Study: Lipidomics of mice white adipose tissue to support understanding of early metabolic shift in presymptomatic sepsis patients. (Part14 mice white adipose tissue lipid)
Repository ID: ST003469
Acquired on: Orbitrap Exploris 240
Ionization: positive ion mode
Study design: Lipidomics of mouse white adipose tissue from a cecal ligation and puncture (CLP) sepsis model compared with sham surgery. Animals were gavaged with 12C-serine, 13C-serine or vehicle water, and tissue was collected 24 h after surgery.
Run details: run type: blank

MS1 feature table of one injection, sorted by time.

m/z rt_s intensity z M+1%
736.543 27 9.1e4 - -
331.916 33 5.3e4 - -
278.893 34 7.9e4 - -
542.887 34 4.7e4 - -
257.101 34 2.3e5 - -
245.100 34 2.2e5 - -
362.926 34 2.1e5 - -
564.359 34 2.0e5 - -
371.240 34 2.0e5 - -
235.119 34 1.9e5 - -
498.901 34 1.7e5 - -
492.884 34 1.6e5 - -
608.385 34 1.5e5 - -
325.173 34 1.3e5 - -
412.210 34 1.3e5 - -
652.411 34 9.9e4 - -
214.142 34 9.9e4 - -
254.161 34 9.8e4 - -
356.909 34 8.7e4 - -
275.111 34 8.5e4 - -
247.115 34 6.7e4 - -
696.438 34 6.3e4 - -
335.125 34 5.2e4 - -
327.201 35 2.3e5 - -
317.138 35 2.1e5 - -
424.897 35 2.0e5 - -
267.077 35 1.5e5 - -
305.157 35 1.5e5 - -
560.872 35 1.4e5 - -
300.202 35 1.2e5 - -
231.084 35 1.1e5 - -
305.184 35 1.0e5 - -
371.227 35 8.6e4 - -
628.859 35 8.6e4 - -
267.132 35 6.9e4 - -
316.212 35 5.6e4 - -
272.944 35 5.6e4 - -
284.147 35 5.3e4 - -
554.855 35 5.2e4 - -
523.324 35 4.8e4 - -
690.829 35 4.7e4 - -
333.215 36 2.3e5 1 18
311.233 36 1.4e5 1 33
319.199 36 1.3e5 - -
231.120 36 1.3e5 - -
261.111 36 1.2e5 - -
210.110 36 9.9e4 - -
245.136 36 9.3e4 - -
297.217 36 8.7e4 - -
275.147 36 8.3e4 - -
307.892 36 5.8e4 - -
1040.632 36 5.5e4 - -
622.842 36 4.9e4 - -
325.249 36 1.8e5 1 24
225.110 36 1.2e5 - -
398.338 36 7.4e4 - -
486.867 36 7.2e4 - -
213.110 36 6.9e4 - -
269.137 36 6.1e4 - -
283.153 36 5.9e4 - -
267.180 36 5.0e4 - -
227.128 36 4.8e4 - -
367.238 37 1.9e5 1 32
271.152 37 1.8e5 - -
220.935 37 1.7e5 - -
418.880 37 1.4e5 - -
251.126 37 8.8e4 - -
339.264 37 8.6e4 - -
321.131 37 8.6e4 - -
249.170 37 8.6e4 - -
287.147 37 7.6e4 - -
267.158 37 7.2e4 - -
277.142 37 6.5e4 - -
228.232 37 6.4e4 - -
304.895 37 6.3e4 - -
237.110 37 5.9e4 - -
223.132 37 5.6e4 - -
253.142 37 5.3e4 - -
209.117 37 5.3e4 - -
323.184 37 4.9e4 - -
262.218 38 1.3e5 - -
329.194 38 9.4e4 - -
238.099 38 9.3e4 - -
231.159 38 8.5e4 - -
279.158 38 7.7e4 - -
579.361 38 7.1e4 - -
246.206 38 6.4e4 - -
491.810 38 5.9e4 - -
265.142 38 5.8e4 - -
293.174 38 5.8e4 - -
1041.634 38 5.7e4 - -
295.153 38 5.7e4 - -
535.836 38 5.6e4 - -
334.915 38 5.1e4 - -
325.201 38 4.7e4 - -
331.209 38 2.3e5 - -
324.238 38 1.7e5 - -
289.201 38 1.4e5 - -
281.174 38 1.0e5 - -
466.175 38 6.8e4 - -
211.133 38 6.0e4 - -
344.242 38 5.7e4 - -
964.584 38 5.4e4 - -
370.259 38 5.2e4 - -
264.232 39 9.5e4 - -
367.295 39 7.2e4 - -
499.817 39 7.0e4 2 50
225.148 39 6.9e4 - -
723.541 39 6.8e4 2 44
263.164 39 6.1e4 - -
255.158 39 6.1e4 - -
276.217 39 5.8e4 - -
212.164 39 5.7e4 - -
244.191 39 5.3e4 - -
229.142 39 5.3e4 - -
601.471 39 4.8e4 - -
304.263 40 2.0e5 - -
283.190 40 9.2e4 - -
291.195 40 7.1e4 - -
235.169 40 5.5e4 - -
269.175 40 5.0e4 - -
227.164 40 5.0e4 - -
328.248 40 5.0e4 - -
354.249 40 4.8e4 - -
389.252 40 4.8e4 - -
214.180 40 4.8e4 - -
265.201 40 1.4e5 - -
248.222 40 9.8e4 - -
469.296 40 7.1e4 2 61
239.164 40 6.9e4 - -
366.865 40 5.5e4 - -
356.279 40 5.3e4 - -
221.154 40 5.1e4 - -
290.269 41 2.3e5 - -
323.243 41 1.1e5 - -
211.169 41 7.9e4 - -
381.311 41 7.7e4 - -
412.290 41 7.1e4 - -
340.270 41 6.7e4 - -
425.311 41 6.7e4 - -
290.250 41 5.4e4 - -
573.860 41 5.2e4 - -
382.259 41 5.1e4 - -
251.164 41 4.8e4 - -
500.379 42 2.2e5 1 32
306.264 42 1.6e5 - -
498.364 42 1.6e5 1 29
250.178 42 1.4e5 - -
309.206 42 9.3e4 - -
237.148 42 6.9e4 - -
265.180 42 6.5e4 - -
209.154 42 6.5e4 - -
313.097 42 9.3e4 - -
426.306 42 8.2e4 - -
285.206 42 7.2e4 - -
470.332 42 6.1e4 - -
384.311 42 6.0e4 - -
558.422 43 1.7e5 1 28
398.311 43 1.2e5 - -
288.234 43 1.1e5 - -
223.169 43 9.3e4 - -
663.454 43 9.1e4 - -
556.406 43 7.3e4 - -
387.180 43 6.7e4 - -
214.217 43 5.8e4 - -
354.228 43 5.5e4 - -
351.216 43 5.0e4 - -
307.189 43 4.9e4 - -
260.222 44 2.1e5 - -
260.258 44 8.2e4 - -
219.138 44 6.7e4 - -
330.264 44 6.4e4 - -
484.349 44 5.8e4 - -
432.238 44 1.8e5 - -
456.353 44 1.1e5 - -
237.185 44 6.8e4 - -
213.146 45 6.0e4 - -
293.232 46 1.0e5 - -
276.253 46 7.9e4 - -
249.185 46 1.2e5 - -
251.201 46 7.3e4 - -
542.390 46 4.8e4 - -
416.215 47 2.0e5 1 21
474.285 47 1.8e5 1 39
674.504 47 8.5e4 - -
447.282 47 5.1e4 - -
387.193 48 1.7e5 - -
318.282 48 1.7e5 - -
343.295 48 1.5e5 - -
453.168 48 1.4e5 1 18
368.301 48 1.0e5 - -
293.211 48 6.4e4 - -
240.232 48 5.0e4 - -
529.332 48 4.9e4 - -
355.070 48 2.1e5 1 35
437.193 48 1.4e5 1 32
358.295 48 1.1e5 - -
269.211 48 9.6e4 - -
313.237 48 8.1e4 - -
732.545 48 7.1e4 - -
